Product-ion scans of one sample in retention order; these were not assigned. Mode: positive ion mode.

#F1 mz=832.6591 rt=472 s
(184.073, 61),(389.303, 7),(517.850, 8),(612.606, 29),(630.620, 29),(649.519, 27),(652.623, 23),(670.630, 36),(691.603, 21),(773.508, 25),(774.637, 277),(792.564, 9),(803.120, 31),(803.609, 8),(813.676, 6),(830.004, 7),(832.657, 1000)

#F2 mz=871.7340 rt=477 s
(184.074, 175),(813.682, 1000),(871.730, 195)

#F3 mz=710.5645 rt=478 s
(59.064, 33),(303.234, 12),(307.200, 50),(351.267, 27),(351.298, 181),(379.296, 287),(379.326, 28),(411.320, 29),(426.311, 111),(426.332, 104),(437.311, 67),(439.349, 60),(467.390, 46),(556.360, 101),(577.540, 155),(669.236, 19),(675.523, 56),(675.543, 28),(675.567, 19),(675.595, 37),(710.568, 1000)

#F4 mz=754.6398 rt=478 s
(59.063, 881),(60.061, 118),(155.031, 95),(363.281, 145),(363.296, 290),(369.348, 1000),(429.357, 210),(439.355, 106),(553.375, 60),(571.455, 182),(592.513, 124),(607.014, 63),(613.550, 912),(634.485, 192),(639.545, 257),(693.497, 401),(694.478, 234),(694.499, 401),(694.521, 201),(694.544, 67),(695.447, 201),(696.596, 536),(736.606, 413)

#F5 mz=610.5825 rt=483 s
(59.063, 268),(135.114, 74),(221.083, 142),(283.261, 107),(309.260, 84),(311.251, 140),(313.274, 579),(313.292, 113),(326.319, 172),(337.272, 277),(339.290, 446),(355.070, 480),(415.215, 162),(416.214, 195),(575.482, 183),(575.504, 1000),(575.533, 172),(577.509, 115),(592.593, 77),(593.393, 155),(593.447, 39),(593.518, 116)

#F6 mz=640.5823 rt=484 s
(100.113, 17),(195.036, 46),(265.255, 19),(339.288, 238),(340.235, 20),(340.293, 464),(341.294, 329),(389.066, 38),(565.091, 26),(603.540, 18),(604.564, 31),(605.540, 784),(623.547, 107),(640.584, 1000)

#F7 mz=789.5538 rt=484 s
(116.968, 64),(184.073, 323),(185.077, 36),(195.036, 1000)

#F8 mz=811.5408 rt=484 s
(184.074, 133),(217.018, 479),(262.254, 35),(613.612, 34),(617.510, 1000),(631.617, 93),(752.582, 38),(793.669, 292)

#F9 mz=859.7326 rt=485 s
(184.074, 188),(801.683, 1000),(859.725, 227)

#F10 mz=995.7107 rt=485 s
(184.074, 135),(401.194, 26),(801.684, 1000),(995.709, 244)

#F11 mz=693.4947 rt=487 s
(59.064, 61),(236.238, 78),(295.195, 133),(313.200, 22),(321.211, 610),(339.220, 63),(339.290, 79),(355.234, 25),(377.238, 135),(395.247, 22),(499.409, 28),(499.432, 58),(573.448, 52),(576.570, 323),(594.572, 75),(594.600, 29),(603.508, 23),(633.476, 1000)

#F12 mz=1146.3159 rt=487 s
(221.086, 9),(223.067, 8),(266.997, 8),(281.051, 37),(297.079, 9),(326.971, 6),(341.017, 23),(355.071, 119),(371.102, 120),(429.088, 97),(445.118, 77),(445.150, 8),(503.105, 45),(519.124, 6),(519.145, 7),(550.630, 28),(551.614, 12),(551.634, 19),(577.125, 10),(823.663, 27),(836.658, 15),(848.590, 7),(849.651, 6),(852.709, 9),(1095.229, 17),(1095.275, 11),(1111.278, 102),(1146.321, 1000)

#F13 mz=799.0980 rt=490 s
(184.073, 40),(217.018, 522),(252.270, 27),(264.268, 430),(265.273, 40),(282.280, 48),(393.039, 28),(411.047, 946),(587.061, 63),(588.611, 21),(600.609, 143),(601.610, 31),(602.621, 26),(605.076, 294),(618.619, 478),(619.625, 136),(636.635, 58),(637.637, 23),(780.668, 1000),(781.086, 20),(781.674, 346),(799.107, 164)

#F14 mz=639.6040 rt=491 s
(337.274, 70),(338.277, 90),(339.290, 240),(340.293, 289),(341.304, 94),(342.308, 108),(604.538, 1000),(622.549, 65)

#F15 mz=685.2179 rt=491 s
(73.047, 37),(147.068, 77),(207.030, 120),(208.032, 55),(221.085, 222),(222.086, 183),(266.996, 128),(267.986, 34),(281.054, 140),(282.052, 51),(295.100, 62),(341.019, 586),(342.017, 502),(355.068, 358),(356.071, 370),(359.023, 35),(359.043, 66),(360.029, 92),(401.986, 35),(429.086, 663),(430.087, 1000),(625.016, 35),(683.010, 55)

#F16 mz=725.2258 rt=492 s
(59.063, 145),(232.982, 46),(337.108, 28),(426.340, 125),(427.009, 467),(542.477, 35),(579.534, 73),(603.019, 93),(603.040, 248),(621.036, 981),(643.522, 675),(643.569, 74),(643.587, 39),(664.997, 59),(665.018, 59),(666.476, 78),(725.224, 1000)

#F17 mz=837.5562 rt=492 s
(184.073, 25),(217.017, 148),(643.523, 706),(654.610, 577),(778.603, 1000),(835.026, 27),(837.547, 191)

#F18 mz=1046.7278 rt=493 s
(59.063, 27),(184.073, 23),(401.211, 18),(654.599, 19),(778.583, 9),(825.652, 11),(836.638, 11),(837.688, 11),(851.691, 22),(852.617, 22),(852.676, 393),(852.704, 212),(859.644, 8),(926.580, 8),(940.625, 8),(961.559, 11),(963.296, 11),(985.643, 9),(986.590, 14),(986.605, 9),(986.652, 23),(986.756, 9),(988.768, 9),(1029.041, 9),(1046.721, 1000)

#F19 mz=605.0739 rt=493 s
(217.018, 934),(279.117, 30),(411.046, 1000),(587.042, 30),(587.064, 20)

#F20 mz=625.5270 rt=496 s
(59.064, 633),(116.971, 70),(195.027, 60),(195.038, 351),(207.026, 357),(208.028, 249),(221.084, 617),(221.093, 160),(222.088, 225),(237.081, 525),(281.054, 217),(282.041, 145),(295.102, 56),(295.115, 74),(296.087, 167),(296.113, 632),(325.277, 39),(339.296, 80),(369.114, 166),(369.136, 187),(370.121, 353),(431.274, 90),(530.510, 99),(590.520, 52),(590.556, 394),(607.446, 106),(607.608, 479),(608.209, 1000)

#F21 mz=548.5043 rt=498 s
(107.050, 185),(121.066, 36),(149.060, 507),(163.116, 48),(167.069, 246),(205.125, 42),(219.176, 70),(419.352, 944),(475.411, 1000),(531.435, 54),(531.480, 232),(548.504, 844)

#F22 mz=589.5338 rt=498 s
(59.062, 815),(201.045, 80),(369.324, 72),(369.350, 606),(370.358, 710),(395.080, 224),(427.024, 78),(476.328, 82),(558.349, 133),(572.461, 90),(572.482, 90),(589.541, 1000)

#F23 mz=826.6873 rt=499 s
(184.074, 325),(654.614, 152),(655.622, 21),(778.606, 335),(815.700, 1000),(816.697, 112)

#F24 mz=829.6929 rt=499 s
(184.074, 139),(185.076, 16),(195.039, 10),(264.269, 22),(265.273, 12),(369.352, 6),(617.988, 6),(631.616, 70),(633.632, 14),(635.527, 7),(648.639, 16),(649.629, 79),(654.619, 9),(666.624, 6),(667.644, 7),(778.597, 12),(778.627, 7),(811.680, 270),(815.683, 7),(816.659, 6),(816.681, 12),(817.707, 5),(820.704, 6),(821.679, 12),(821.710, 25),(829.691, 1000)

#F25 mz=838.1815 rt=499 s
(632.632, 23),(654.614, 661),(655.617, 401),(778.604, 1000),(779.609, 852),(836.008, 24),(838.187, 106)

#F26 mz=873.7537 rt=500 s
(184.074, 166),(815.699, 1000),(873.748, 172)

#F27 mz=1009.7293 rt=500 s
(184.073, 125),(815.699, 1000),(1009.721, 249)

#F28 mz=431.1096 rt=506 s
(116.968, 179),(134.978, 29),(195.036, 763),(237.084, 1000),(431.108, 72)

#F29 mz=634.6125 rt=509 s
(250.255, 41),(252.267, 23),(262.254, 345),(264.270, 70),(280.262, 40),(598.591, 85),(604.591, 26),(616.599, 1000),(617.506, 21),(634.614, 549)

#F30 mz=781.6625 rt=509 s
(59.063, 63),(184.073, 42),(282.284, 20),(306.279, 28),(306.295, 20),(321.212, 41),(361.275, 18),(404.328, 29),(405.318, 19),(422.337, 19),(468.398, 24),(508.418, 22),(564.461, 25),(598.491, 64),(630.614, 20),(644.597, 32),(648.628, 21),(661.520, 22),(719.479, 29),(720.608, 23),(721.455, 21),(721.538, 177),(721.592, 217),(722.481, 86),(722.527, 27),(722.553, 23),(746.633, 28),(781.660, 1000)

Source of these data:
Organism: Homo sapiens
Time: baseline before first ECT
Material: blood plasma
Treatment: electroconvulsive therapy
Method: QTOF positive mode
Clinical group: treatment-resistant depression
Data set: Metabolomics Workbench ST000775 - GNPS - Michigan Biomarkers for Refractory Depression (Bluebird) metabolomics pilot study
